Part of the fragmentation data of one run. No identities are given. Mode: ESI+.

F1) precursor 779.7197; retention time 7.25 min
#m/z|Abund
229.1573|100
191.1442|66
312.0958|65
465.2503|62
355.3502|60
155.1924|59
203.0636|58
369.1279|58
565.3071|58
355.0801|57
177.0503|55
251.1227|55
687.7551|55
122.1016|54

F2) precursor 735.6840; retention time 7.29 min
#m/z|Abund
369.2378|100
690.3835|84
418.0525|74
202.0974|73
219.1324|70
695.8610|69
521.4295|68
606.3006|68
165.1256|66
375.2888|66
177.0817|64
181.1243|64
733.4016|64
733.4562|64

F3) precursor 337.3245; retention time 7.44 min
#m/z|Abund
263.1604|100
222.1582|19
319.2245|13
264.1630|13
237.1443|11
121.0625|10
120.0588|8
251.1954|8
208.1436|7
223.1554|7
320.2249|7
193.1194|7
277.1716|7
335.2131|6

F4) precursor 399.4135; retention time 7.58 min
#m/z|Abund
321.2314|100
397.2587|70
131.0873|57
332.2271|45
145.0992|43
207.1332|43
397.2990|42
186.1292|42
282.1974|41
393.7372|41
157.0597|40
217.1227|39
170.1058|38
300.1613|38

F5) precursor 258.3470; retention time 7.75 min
#m/z|Abund
119.0841|100
175.1493|76
199.1474|72
135.0795|67
171.1148|59
240.2632|53
97.1039|49
252.7278|46
224.1132|44
241.1925|44
219.0919|43
201.1269|41
137.1014|41
201.1617|41

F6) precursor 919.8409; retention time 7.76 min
#m/z|Abund
226.9476|100
771.5540|76
789.0188|74
431.1590|72
616.3353|69
696.8409|68
721.3903|68
568.8625|66
565.9948|63
201.1264|62
265.1478|62
360.8791|59
640.8052|59
644.7454|59

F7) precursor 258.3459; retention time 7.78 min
#m/z|Abund
256.2609|100
215.1870|21
235.1525|13
109.0637|11
219.0957|10
198.0654|10
226.9197|10
256.3026|10
143.0838|10
111.0448|9
114.9666|9
178.9787|9
173.1454|9
187.1033|9

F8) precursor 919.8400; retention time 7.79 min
#m/z|Abund
570.6974|100
687.9568|95
158.9565|86
804.4105|83
907.3962|83
269.9526|77
874.9037|77
286.9587|75
165.1256|72
191.1396|72
565.3572|72
575.3704|72
288.9070|70
473.1795|69

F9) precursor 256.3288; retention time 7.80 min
#m/z|Abund
170.1148|100
186.9922|100
220.7636|100
72.8997|98
214.8841|98
201.1594|97
93.0686|93
141.0918|92
219.2259|92
171.1468|87
161.1366|85
163.1438|83
216.8283|82
138.1246|78

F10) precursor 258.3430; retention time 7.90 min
#m/z|Abund
256.2601|100
245.1550|25
130.0727|23
177.1296|23
171.1167|22
242.1947|22
190.9792|21
229.1064|21
107.0830|20
147.0807|20
159.1161|19
183.1737|19
214.1162|19
241.1879|19

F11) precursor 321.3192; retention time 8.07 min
#m/z|Abund
319.2288|100
298.6727|91
295.2128|81
135.1258|70
319.2615|69
319.3326|66
178.9973|64
203.1726|61
108.0391|55
319.1371|55
319.1924|52

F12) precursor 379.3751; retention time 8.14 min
#m/z|Abund
233.0852|100
346.8517|92
369.1805|92
327.6894|89
243.9391|84
376.2724|82
377.2268|82
251.1210|79
124.9902|77
201.2227|77
304.2653|77
377.3194|75
110.9876|74
233.8393|74

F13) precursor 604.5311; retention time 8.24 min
#m/z|Abund
321.2382|100
601.8948|20
322.2369|16
309.2919|16
111.0446|15
602.9024|14
221.1956|13
570.8495|13
461.7773|12
569.4003|12
593.8990|12
220.9353|11
601.4200|11
241.0364|11

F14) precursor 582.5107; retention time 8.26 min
#m/z|Abund
226.9487|100
304.2583|74
309.2768|64
580.3518|49
580.3859|44
158.9639|42
580.8885|35
259.1342|32
304.2077|32
230.9306|30
319.0342|30
286.3040|29
580.8455|29
301.1415|28

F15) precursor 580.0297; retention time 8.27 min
#m/z|Abund
531.2568|100
321.2346|80
232.1297|61
309.2751|58
229.0475|54
339.2490|52
197.1006|50
226.9712|50
262.1187|50
355.2074|50
465.1140|50
380.2867|48
571.3768|48
235.1379|47

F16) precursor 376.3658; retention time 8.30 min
#m/z|Abund
358.2289|100
128.9524|86
299.1922|85
319.0801|75
267.0838|69
355.7437|65
138.1543|62
339.2243|62
376.3655|62
123.1153|61
243.1879|61
357.2277|59
97.0566|58
267.2595|58

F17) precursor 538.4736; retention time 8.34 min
#m/z|Abund
309.2806|100
536.2911|56
203.0395|39
527.8408|39
114.0634|38
265.9698|38
405.1875|37
226.9540|35
120.0873|32
177.1201|31
280.2909|31
163.1053|31
535.8488|31
497.2646|30

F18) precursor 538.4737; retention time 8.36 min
#m/z|Abund
309.2760|100
536.3422|68
310.2765|46
536.8622|37
523.3057|35
161.1238|31
498.4927|31
338.1391|30
336.9217|30
480.0026|28
473.2904|28
535.7838|28
311.3185|27
498.9771|27

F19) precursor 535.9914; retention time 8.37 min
#m/z|Abund
309.2703|100
337.2322|99
196.0793|71
336.9326|68
368.8943|68
466.7416|66
262.1185|62
341.6721|61
441.3326|60
527.8494|58
95.0479|57
210.1120|57
293.1377|57
353.3008|57

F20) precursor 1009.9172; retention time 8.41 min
#m/z|Abund
242.9148|100
952.1745|78
484.1269|70
516.9835|70
159.0717|67
584.7484|67
947.5073|67
744.7200|64
226.9447|61
739.8244|61
465.7918|58
466.5308|58
931.2354|58
957.5118|57

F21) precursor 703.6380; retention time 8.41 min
#m/z|Abund
430.9077|100
145.0972|72
645.8987|70
187.0706|63
226.9535|63
161.0555|61
272.9072|61
362.9203|61
205.1201|59
661.2059|58
532.0408|55
559.3299|55
560.2621|55
494.5548|53

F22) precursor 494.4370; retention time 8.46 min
#m/z|Abund
309.2769|100
492.3359|41
226.9505|40
424.9008|38
155.1111|38
288.9200|33
483.8160|32
453.5220|31
210.1177|30
310.2827|30
325.1802|29
265.1620|29
196.0764|28
483.3207|27

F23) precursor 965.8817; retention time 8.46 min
#m/z|Abund
288.9179|100
859.2829|74
179.1090|69
695.0887|67
106.1445|63
498.9057|62
407.8670|54
456.9185|53
825.4688|53
921.5687|53
271.0497|52
429.1151|49
776.8270|49
961.6850|49

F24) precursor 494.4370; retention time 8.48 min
#m/z|Abund
309.3465|100
226.9998|73
288.9811|71
492.4144|54
144.0968|40
492.2913|40
298.2381|38
190.2077|37
441.5399|36
221.1597|35
491.9006|34
408.2962|33
491.4147|33
294.0189|31

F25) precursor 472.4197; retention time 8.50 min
#m/z|Abund
469.5052|100
440.1138|91
118.1444|90
180.1625|85
470.4323|82
359.6877|81
343.0085|78
470.4913|78
470.5264|78
404.4159|76
209.1676|72
375.2191|70
470.0004|70
239.2455|69

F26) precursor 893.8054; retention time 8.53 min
#m/z|Abund
363.0032|100
625.0058|100
205.1754|90
891.2495|84
666.5110|82
369.3210|79
431.0046|79
158.9957|77
491.9863|77
583.6274|76
891.6618|74
379.3668|73
711.9766|73
583.3485|71

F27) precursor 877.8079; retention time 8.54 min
#m/z|Abund
226.9984|100
207.1699|80
430.9939|80
731.0337|73
266.0133|62
521.9794|62
139.1047|58
178.2029|54
292.9651|54
311.9963|54
446.2988|54
213.1361|53
867.0856|53
371.2434|51

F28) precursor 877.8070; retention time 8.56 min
#m/z|Abund
226.9515|100
132.9874|44
255.1035|40
857.1946|37
791.7498|36
873.6650|36
165.1212|35
874.6421|34
441.8795|34
332.9441|33
743.7905|33
142.0735|30
570.8379|30
292.2418|29

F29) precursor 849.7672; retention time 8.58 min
#m/z|Abund
226.9487|100
847.7194|63
561.5432|43
455.1969|41
716.7856|41
165.1294|38
247.1289|38
388.8474|35
691.4302|35
714.0924|34
765.3766|34
811.2477|34
298.1875|34
554.0659|34

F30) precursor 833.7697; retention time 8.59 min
#m/z|Abund
288.9331|100
226.9471|82
831.4645|59
158.9736|54
515.8929|53
159.9612|52
718.1661|51
257.1864|48
310.2831|48
157.1198|47
161.0124|46
214.9913|45
220.9345|45
367.1415|45

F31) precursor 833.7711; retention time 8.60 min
#m/z|Abund
226.9482|100
560.8708|47
752.5693|45
829.6026|44
626.8519|41
137.0940|40
749.3301|40
554.2572|39
252.1085|38
262.1660|36
311.2859|36
498.9044|35
566.8979|35
587.1649|35

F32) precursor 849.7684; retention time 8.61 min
#m/z|Abund
294.9453|100
498.9222|98
257.0744|97
497.2967|89
163.0360|86
123.1172|84
761.7629|84
158.9633|82
472.9903|82
484.0468|81
403.1415|79
90.9773|77
200.9910|77
226.9464|77

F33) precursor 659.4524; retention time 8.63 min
#m/z|Abund
657.3811|100
226.9545|61
463.1746|61
401.0547|60
371.1594|54
308.2111|52
385.8666|51
137.1314|45
580.2084|45
370.2093|43
615.6331|43
318.8767|42
412.9172|42
605.2787|42

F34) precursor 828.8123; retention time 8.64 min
#m/z|Abund
309.2741|100
133.0837|95
166.1250|52
691.3409|50
559.5027|48
384.3436|46
226.9524|43
288.9173|43
434.8630|43
342.7865|42
253.8748|41
728.2958|41
678.9807|40
385.0188|39

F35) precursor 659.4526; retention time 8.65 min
#m/z|Abund
226.9508|100
657.3665|71
302.1419|66
163.0768|63
401.2624|62
140.9609|58
256.9056|58
222.1192|57
493.8066|57
278.0923|56
123.0820|53
275.1137|52
551.2637|52
195.0938|51

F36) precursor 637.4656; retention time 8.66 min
#m/z|Abund
337.0210|100
362.9213|64
581.2427|58
393.0858|43
525.1752|43
338.0250|35
163.0209|33
582.2465|31
567.1687|29
133.0861|29
295.1405|29
573.1795|28
319.1556|27
509.1938|27

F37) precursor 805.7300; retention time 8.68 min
#m/z|Abund
632.5714|100
226.9492|80
281.1270|80
185.9995|77
174.1030|76
167.1012|73
326.8973|73
227.9581|72
541.5283|72
153.0656|70
184.0669|66
559.3574|65
802.4598|65
277.1342|63

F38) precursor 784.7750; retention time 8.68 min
#m/z|Abund
185.1512|100
285.1417|35
190.1311|33
736.8820|33
570.7715|29
439.8199|28
581.2209|28
226.9557|28
403.1981|28
216.9009|27
305.1970|27
309.2792|27
265.0710|26
395.2580|26

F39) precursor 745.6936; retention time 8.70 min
#m/z|Abund
261.0207|100
730.9523|94
330.1869|93
221.1180|89
262.1794|89
458.2250|82
453.2547|80
205.9273|78
521.2903|76
612.2319|76
265.2590|75
423.2525|73
452.1581|73
551.8061|73

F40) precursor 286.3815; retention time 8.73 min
#m/z|Abund
220.9328|100
284.2916|89
85.9398|68
167.0475|66
245.1407|66
238.0639|57
268.3054|55
283.2201|55
270.3099|46
269.2314|43

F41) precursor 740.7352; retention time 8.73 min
#m/z|Abund
309.2744|100
281.1642|63
439.1281|59
544.7709|54
689.3248|46
307.1544|44
398.9187|42
185.0512|41
186.8857|41
535.3004|41
130.0053|40
179.1012|40
311.2800|40
622.3780|38

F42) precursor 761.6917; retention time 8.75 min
#m/z|Abund
430.9062|100
226.9535|84
288.9203|79
553.3599|65
676.7808|65
283.1196|61
591.7856|60
624.8478|59
469.9931|58
473.2646|56
309.2785|54
481.1937|54
519.2395|54
181.1255|53

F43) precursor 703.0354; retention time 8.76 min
#m/z|Abund
701.4816|100
226.9474|45
430.9164|19
362.9213|12
701.3760|11
669.4650|11
369.6631|10
498.8993|10
495.3167|10
285.0549|9
636.8581|9
509.2847|9
380.9232|8
495.5825|8

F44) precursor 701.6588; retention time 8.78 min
#m/z|Abund
226.9482|100
419.1359|47
652.9979|47
259.1689|44
291.1612|41
634.3187|41
698.4283|41
153.0608|40
357.1860|40
629.7961|40
254.1638|37
506.3333|36
123.1108|35
606.6708|35

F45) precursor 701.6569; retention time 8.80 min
#m/z|Abund
430.9141|100
362.9187|39
660.2886|37
689.6266|28
226.9511|27
571.8179|26
235.1342|23
331.1964|22
422.7285|22
367.8740|21
389.2164|21
538.2407|21
419.2249|20
659.2645|20

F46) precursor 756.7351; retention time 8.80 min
#m/z|Abund
226.9504|100
185.1548|72
733.8439|46
285.0879|42
117.0513|42
273.2093|42
667.2362|42
721.3748|41
227.9520|40
514.3980|39
177.0429|38
237.0544|38
149.0255|36
640.8504|36

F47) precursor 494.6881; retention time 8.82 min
#m/z|Abund
288.9221|100
289.9210|34
322.2437|34
226.9505|32
492.3128|30
226.9795|28
382.8121|28
456.2458|28
137.0592|27
210.1144|26
373.2096|26
259.1974|24
290.9232|24
221.9085|24

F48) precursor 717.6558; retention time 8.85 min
#m/z|Abund
226.9467|100
357.9306|62
581.0382|50
131.0667|49
244.0974|48
308.8929|47
151.0289|46
185.1571|46
287.1544|46
715.4272|46
361.2323|44
379.9015|44
449.4198|43
519.2971|43

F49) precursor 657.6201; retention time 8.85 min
#m/z|Abund
506.8568|100
604.4470|77
309.2707|75
643.3308|75
281.1468|74
295.1506|74
317.6663|74
253.8717|72
301.1395|68
401.9281|68
233.9425|66
301.7925|66
315.9201|66
331.2432|66

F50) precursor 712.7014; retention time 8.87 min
#m/z|Abund
185.1515|100
136.9754|21
186.1555|20
430.9466|20
644.3410|20
709.4824|19
366.1431|19
379.1341|19
301.2052|18
559.3490|18
90.9736|17
324.8640|17
304.2139|16
439.1856|16

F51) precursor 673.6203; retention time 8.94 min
#m/z|Abund
226.9521|100
430.9124|84
671.4265|73
373.1485|64
604.8441|60
90.9775|59
289.1816|59
468.9319|59
432.9073|57
540.9406|55
200.9547|54
595.7124|54
656.0117|54
301.2089|53

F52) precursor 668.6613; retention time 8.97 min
#m/z|Abund
185.1504|100
226.9457|56
330.2122|25
313.1993|24
515.3282|24
585.4119|22
96.9252|21
186.1539|20
178.0930|20
308.1731|20
473.2615|20
516.0422|19
142.0925|19
293.9044|18

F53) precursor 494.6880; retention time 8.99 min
#m/z|Abund
288.9225|100
226.9501|88
286.8548|30
448.1683|28
356.9180|27
156.1362|24
184.8994|22
242.2798|22
214.1578|21
221.1920|21
425.1255|21
258.7238|20
123.9335|20
349.9235|20

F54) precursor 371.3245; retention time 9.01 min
#m/z|Abund
335.2482|100
369.3831|90
336.2494|76
369.2610|75
325.3449|66
269.0644|61
220.9358|54
175.1469|53
90.9775|51
226.9505|51
167.1038|50
248.1906|49
311.1917|48
149.0936|47

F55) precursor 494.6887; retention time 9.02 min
#m/z|Abund
288.9215|100
226.9512|64
326.9261|46
270.3171|38
162.9371|38
356.9264|38
404.0296|38
357.1483|37
127.1104|36
437.2593|36
492.5419|34
129.0064|33
331.2508|32
362.3113|31

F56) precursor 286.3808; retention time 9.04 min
#m/z|Abund
284.2939|100
116.1060|4
220.1456|4
265.7746|4
284.0407|4
102.0898|3
269.2996|3
284.2085|3
191.0350|3
222.1786|3
121.9060|3
159.0791|3
197.0136|3
268.2968|3

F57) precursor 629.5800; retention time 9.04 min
#m/z|Abund
627.4141|100
472.2947|66
292.9125|51
362.9254|51
627.8888|49
205.0630|46
58.9446|45
288.9204|44
471.2972|44
480.8875|44
203.1440|43
561.3078|42
585.2532|42
626.3998|42

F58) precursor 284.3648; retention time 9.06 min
#m/z|Abund
260.1757|100
247.2416|84
102.0877|82
116.1124|80
207.2200|80
268.2946|76
172.1654|75
267.1290|67
196.0846|64

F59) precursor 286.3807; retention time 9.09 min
#m/z|Abund
284.2931|100
220.9328|5
181.8221|4
200.9545|4
130.9529|4
162.1050|4
66.0652|3
113.1298|3

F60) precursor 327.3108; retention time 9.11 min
#m/z|Abund
203.1274|100
212.1385|93
325.2033|82
181.1090|81
245.2274|76
286.3129|76
124.0420|75
220.7807|75
179.1807|69
255.2306|66
284.2955|66
287.3029|64
193.1198|63
261.1201|61

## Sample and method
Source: Cyanobacteria
Mass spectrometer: maXis
Study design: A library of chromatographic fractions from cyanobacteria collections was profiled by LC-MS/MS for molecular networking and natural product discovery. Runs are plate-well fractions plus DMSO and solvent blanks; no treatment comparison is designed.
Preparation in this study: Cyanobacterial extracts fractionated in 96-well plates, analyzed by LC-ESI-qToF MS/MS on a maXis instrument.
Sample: method: LC-ESI-qToF MS/MS, maXis
Title: Cyanobacteria
